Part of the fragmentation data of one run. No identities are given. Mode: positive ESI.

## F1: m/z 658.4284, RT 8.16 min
Strong [over 10%]: [658.427, 229.126, 292.156, 274.146, 427.273, 314.141, 297.282, 599.410, 310.156, 656.421, 285.096, 538.378, 426.262, 210.036]

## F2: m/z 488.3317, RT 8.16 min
Strong [over 10%]: [485.353, 392.285, 116.052, 167.074, 245.131, 242.836, 449.108, 375.197, 233.146, 477.917, 485.389, 486.299, 189.030, 269.870]

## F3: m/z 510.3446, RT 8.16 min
Strong [over 10%]: [109.101, 261.133, 426.792, 510.349, 125.097, 267.813, 144.170, 240.087, 354.968, 372.158, 442.309, 407.195, 242.843, 478.295]

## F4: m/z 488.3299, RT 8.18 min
Strong [over 10%]: [486.356, 374.227, 488.328, 184.880, 486.407, 267.098, 257.138, 222.144, 269.242, 328.251, 123.097, 333.188, 319.177, 145.084]

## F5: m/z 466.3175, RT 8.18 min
Strong [over 10%]: [250.180, 210.090, 126.891, 160.947, 363.076, 129.979, 234.074, 198.968, 464.356, 358.091, 407.232, 423.477, 463.309, 464.318]

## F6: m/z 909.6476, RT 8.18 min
Strong [over 10%]: [909.651, 226.951, 233.919]
Weak [up to 10%]: [320.861, 362.936, 720.482, 890.710, 371.164, 277.917, 653.900, 759.158, 852.158, 271.960, 381.928]

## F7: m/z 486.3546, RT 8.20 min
Strong [over 10%]: [374.234, 486.357, 375.224, 262.111, 213.017, 264.103, 200.106, 181.159, 483.283, 129.989, 373.991, 189.013, 263.121, 403.405]

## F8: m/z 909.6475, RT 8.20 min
Strong [over 10%]: [909.644, 168.794, 415.032, 678.790, 135.012, 905.675, 158.959, 487.374, 265.960, 311.286, 314.832, 563.387, 441.526, 668.011]

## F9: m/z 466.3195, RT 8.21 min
Strong [over 10%]: [393.208, 258.029, 391.194, 146.090, 158.093, 121.100, 174.994, 194.119, 341.273, 447.392, 167.102, 298.240, 430.216, 129.985]

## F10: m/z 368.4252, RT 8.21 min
Strong [over 10%]: [368.425, 123.088, 282.283, 286.354, 277.084, 366.398, 166.986, 184.885, 124.083, 324.149, 108.081, 327.098, 324.350, 278.099]

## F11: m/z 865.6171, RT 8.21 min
Strong [over 10%]: [865.620]
Weak [up to 10%]: [375.209, 559.944, 850.264, 466.391, 744.325, 255.051, 271.103, 298.910, 306.103, 217.916, 396.090, 755.034, 825.589]

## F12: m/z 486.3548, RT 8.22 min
Strong [over 10%]: [486.356, 374.233, 128.953, 375.235, 147.997, 111.932, 104.999, 326.767, 265.059, 135.005, 140.136, 360.925, 244.098, 476.868]

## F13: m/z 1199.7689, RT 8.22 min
Strong [over 10%]: [1199.767, 265.957]
Weak [up to 10%]: [205.126, 903.377, 226.954, 677.987, 219.176, 287.825, 391.903, 398.109, 844.407, 931.177, 301.203, 676.356]

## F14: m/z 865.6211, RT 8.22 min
Strong [over 10%]: [865.625]
Weak [up to 10%]: [258.922, 140.966, 282.949, 459.821, 757.519, 172.110, 862.609, 226.942, 864.061, 676.749, 120.162, 118.094, 476.999]

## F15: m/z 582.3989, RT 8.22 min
Strong [over 10%]: [582.405, 580.389, 579.495, 184.893, 502.401, 580.015]
Weak [up to 10%]: [142.058, 579.423, 158.960, 476.673, 449.175, 579.325, 169.081, 226.955]

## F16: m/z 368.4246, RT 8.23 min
Strong [over 10%]: [368.423, 105.066, 181.084, 136.084, 281.107, 304.219, 185.893, 319.237, 338.147, 324.325, 183.087, 352.400, 307.156, 184.892]

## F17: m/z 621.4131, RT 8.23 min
Strong [over 10%]: [621.415, 619.445, 619.411, 619.423, 311.295, 350.795, 261.146, 287.153, 390.289, 563.255, 340.373, 216.917, 335.189, 262.105]

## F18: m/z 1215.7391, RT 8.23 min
Strong [over 10%]: [1215.738, 226.950, 322.857, 151.029, 615.801, 362.919, 676.066, 379.059, 839.394, 473.207, 834.903, 859.926, 972.028, 174.942]

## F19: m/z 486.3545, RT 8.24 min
Strong [over 10%]: [486.348, 374.234, 217.109, 434.528, 142.941, 188.103, 484.383, 316.809, 420.238, 95.086, 129.982, 375.197, 185.994, 271.149]

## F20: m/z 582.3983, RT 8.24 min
Strong [over 10%]: [582.402, 580.350, 580.505, 579.351, 579.018, 283.264, 376.085, 211.755, 255.223, 282.280, 289.752, 579.506, 398.789, 184.893]

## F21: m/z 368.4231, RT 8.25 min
Strong [over 10%]: [368.426, 186.138, 362.094, 97.066, 185.885, 324.350, 324.321, 269.249]
Weak [up to 10%]: [239.095, 337.185, 130.995, 363.356]

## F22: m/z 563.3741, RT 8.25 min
Strong [over 10%]: [561.385, 411.855, 543.303, 542.325, 560.849, 311.307, 270.177, 507.330, 298.360, 336.214, 138.131, 524.631, 271.254, 488.346]

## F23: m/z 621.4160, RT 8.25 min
Strong [over 10%]: [621.418, 340.354, 311.293, 232.141, 188.114, 136.115, 303.855, 252.167, 164.131, 382.188, 612.388, 223.112, 266.951, 275.163]

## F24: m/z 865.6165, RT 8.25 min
Strong [over 10%]: [865.615, 863.593, 130.171, 594.649, 438.254, 770.640, 123.938, 342.763, 155.147, 226.952, 243.948, 385.261, 604.214, 861.584]

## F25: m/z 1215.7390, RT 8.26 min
Strong [over 10%]: [1215.751, 427.203, 447.914, 129.994, 575.141, 320.868, 337.854, 320.676, 1201.495, 633.099, 749.825, 350.855, 420.879, 570.301]

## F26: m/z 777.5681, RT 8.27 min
Strong [over 10%]: [777.571]
Weak [up to 10%]: [424.771, 233.900, 775.544, 174.011, 638.911, 255.121, 622.432, 486.127, 276.157, 371.168, 473.280, 623.276, 748.833]

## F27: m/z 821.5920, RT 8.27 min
Strong [over 10%]: [821.596, 226.949, 210.096, 387.251, 787.583, 496.294, 184.214, 158.966, 483.988, 735.441, 129.990, 331.160, 750.032, 786.043]

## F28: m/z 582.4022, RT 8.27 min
Strong [over 10%]: [582.404, 282.278, 579.499, 547.989, 572.594, 197.074, 382.418, 115.085, 570.206, 284.347, 298.305, 257.144, 405.181, 574.940]

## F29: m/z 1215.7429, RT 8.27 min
Strong [over 10%]: [551.152, 227.957, 200.954, 1212.911, 439.150, 469.918, 158.964, 541.194, 946.471, 532.878, 846.559, 531.858, 883.577, 423.955]

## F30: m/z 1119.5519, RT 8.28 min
Strong [over 10%]: [471.106, 473.105, 172.115, 474.106, 475.100, 472.112, 116.052, 288.039, 286.043]
Weak [up to 10%]: [226.948, 173.117, 265.970, 395.157, 328.889]

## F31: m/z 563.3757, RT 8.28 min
Strong [over 10%]: [563.376, 561.397, 527.982, 539.371, 173.077, 560.395, 281.299, 540.656, 226.947, 547.290, 560.514, 411.350, 475.253, 482.255]

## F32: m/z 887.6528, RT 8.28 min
Strong [over 10%]: [887.651, 775.529, 776.549, 226.952, 107.969, 447.182, 599.030, 777.531, 325.031, 659.382, 175.052, 585.429, 607.339, 550.797]

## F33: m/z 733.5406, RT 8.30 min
Strong [over 10%]: [733.541]
Weak [up to 10%]: [694.814, 236.991, 371.083, 216.924, 566.334, 650.412, 156.974, 616.413, 243.945, 250.148, 305.971, 312.886, 570.182]

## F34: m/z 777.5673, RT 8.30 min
Strong [over 10%]: [777.568, 371.163, 775.518]
Weak [up to 10%]: [192.140, 774.362, 775.553, 183.020, 346.173, 219.058, 372.223, 274.186, 240.235, 448.277, 265.967]

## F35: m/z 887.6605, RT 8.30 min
Strong [over 10%]: [887.654, 775.597, 775.549, 226.949, 230.093, 329.254, 778.563, 775.520, 822.572, 822.634, 372.961, 553.421, 162.942, 533.272]

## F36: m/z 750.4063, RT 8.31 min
Strong [over 10%]: [709.382, 711.381, 710.385, 712.382, 693.350]
Weak [up to 10%]: [694.354, 695.349, 653.320, 696.354, 713.386, 387.209, 521.226]

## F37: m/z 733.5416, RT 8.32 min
Strong [over 10%]: [733.545]
Weak [up to 10%]: [730.489, 226.948, 243.952, 632.553, 121.936, 604.767, 608.409, 379.341, 158.958, 397.038, 135.005, 181.947, 664.421]

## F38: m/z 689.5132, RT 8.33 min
Strong [over 10%]: [689.517]
Weak [up to 10%]: [686.438, 687.493, 216.924, 97.909, 687.847, 463.301, 563.477, 620.408, 632.451, 687.441, 666.325, 129.987, 240.144]

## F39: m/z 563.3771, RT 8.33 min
Strong [over 10%]: [563.375, 532.387, 185.050, 400.316, 561.397, 561.448, 502.598, 185.888, 561.507, 226.958, 282.303, 273.179, 281.301, 560.370]

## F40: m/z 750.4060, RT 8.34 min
Strong [over 10%]: [709.381, 711.381, 710.384, 693.350, 712.381]
Weak [up to 10%]: [695.350, 694.353, 696.349, 653.315, 713.385, 331.148]

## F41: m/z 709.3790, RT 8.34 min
Strong [over 10%]: [707.168, 709.378, 693.360, 371.164, 707.448, 189.112, 706.508, 662.252, 143.020, 314.331, 660.476, 673.388, 311.305, 600.317]

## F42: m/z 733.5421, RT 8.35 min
Strong [over 10%]: [733.546, 731.469, 665.930, 454.387, 504.290, 730.492, 253.072, 384.823, 465.210, 731.345, 337.854, 383.181, 371.176, 485.838]

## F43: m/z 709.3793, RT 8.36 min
Strong [over 10%]: [707.167, 709.380, 226.958, 371.155, 387.216, 707.496, 706.393, 693.336, 173.077, 642.916, 205.049, 300.074, 219.102, 227.954]

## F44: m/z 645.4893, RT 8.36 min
Strong [over 10%]: [645.492]
Weak [up to 10%]: [291.109, 642.432, 643.449, 226.739, 348.150, 189.167, 239.236, 642.938, 631.442, 579.373, 361.261, 385.217, 167.105]

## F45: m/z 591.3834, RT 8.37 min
Strong [over 10%]: [591.386, 479.257, 282.282, 589.451, 531.362, 237.114, 509.250, 526.306, 147.117, 320.872, 369.157, 229.074, 367.149, 193.079]

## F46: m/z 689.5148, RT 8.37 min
Strong [over 10%]: [689.513, 226.959, 686.444, 687.139, 686.941, 349.198, 416.075, 371.168, 418.209, 450.205, 601.332, 687.464, 685.950, 564.016]

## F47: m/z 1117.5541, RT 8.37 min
Strong [over 10%]: [471.106, 473.103, 172.116, 472.109, 474.099, 208.074, 475.104]
Weak [up to 10%]: [940.591, 286.039, 271.248, 116.056, 472.692, 268.019, 377.124]

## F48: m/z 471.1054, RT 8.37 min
Strong [over 10%]: [172.116, 116.054, 469.386, 126.129, 215.067, 199.156, 363.159, 158.965, 173.117, 244.981, 188.920, 219.079, 468.801, 471.101]

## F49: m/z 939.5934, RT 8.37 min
Strong [over 10%]: [939.598]
Weak [up to 10%]: [226.949, 631.407, 219.173, 521.331, 661.392, 107.956, 443.276, 227.960, 584.367, 632.388, 604.582, 398.876, 498.443]

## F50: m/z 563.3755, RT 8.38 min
Strong [over 10%]: [563.379, 561.395, 158.960, 134.095, 184.888, 389.287, 191.931, 547.216, 202.249, 560.444, 173.075, 561.018, 561.853, 315.147]

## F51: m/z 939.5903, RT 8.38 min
Strong [over 10%]: [939.595]
Weak [up to 10%]: [219.175, 226.952, 301.182, 661.409, 641.446, 832.577, 220.177, 831.588, 265.974, 575.437, 662.414, 606.448, 300.192]

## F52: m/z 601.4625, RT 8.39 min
Strong [over 10%]: [601.464]
Weak [up to 10%]: [599.403, 598.399, 510.841, 181.022, 329.261, 253.997, 493.249, 154.968, 392.861, 262.866, 503.348, 598.446, 179.003]

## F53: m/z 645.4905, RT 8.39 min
Strong [over 10%]: [645.495, 347.176, 643.424, 226.952, 147.120]
Weak [up to 10%]: [403.241, 337.368, 563.383, 318.939, 161.133, 282.277, 348.190, 643.916, 387.036]

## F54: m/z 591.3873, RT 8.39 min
Strong [over 10%]: [591.384, 589.429, 588.540, 167.073, 184.888, 479.276, 481.289, 252.869, 149.056, 293.018, 588.412, 183.071, 177.049, 484.268]

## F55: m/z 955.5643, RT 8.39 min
Strong [over 10%]: [955.560, 226.955, 388.170, 953.672, 243.940, 384.788, 489.279, 414.104, 680.783, 270.969, 373.161, 787.500, 252.882, 376.177]

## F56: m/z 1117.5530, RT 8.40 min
Strong [over 10%]: [471.106, 473.101, 172.117, 472.109, 474.104]
Weak [up to 10%]: [475.100, 116.051, 226.945, 288.034, 128.144, 302.185, 377.121, 385.210, 474.286]

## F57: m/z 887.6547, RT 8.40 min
Strong [over 10%]: [887.655, 775.532, 551.275, 664.407, 776.544, 217.100, 584.602, 158.971, 883.537, 186.089, 327.328, 719.461, 788.635, 583.519]

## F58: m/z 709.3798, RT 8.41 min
Strong [over 10%]: [709.383, 707.457, 311.301, 695.359, 371.158, 322.721, 122.929, 693.348, 107.967, 706.490, 293.017, 485.355, 216.916, 270.033]

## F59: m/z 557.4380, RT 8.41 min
Strong [over 10%]: [557.439, 555.371, 554.884]
Weak [up to 10%]: [184.894, 409.963, 485.316, 524.357, 554.396, 282.280, 250.104, 414.278, 107.969, 474.464, 121.041]

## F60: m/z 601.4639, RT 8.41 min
Strong [over 10%]: [601.464, 598.901, 599.458, 496.175, 598.406, 218.157, 226.953]
Weak [up to 10%]: [194.087, 365.239, 143.013, 552.354, 158.960, 197.152, 335.083]

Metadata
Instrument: maXis
Sample: material: natural product library compound MLS000697730; method: Bruker maXis qTOF, positive ESI, C18 reversed phase LC-MS/MS; run type: standard
Data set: NIH Natural Products Library
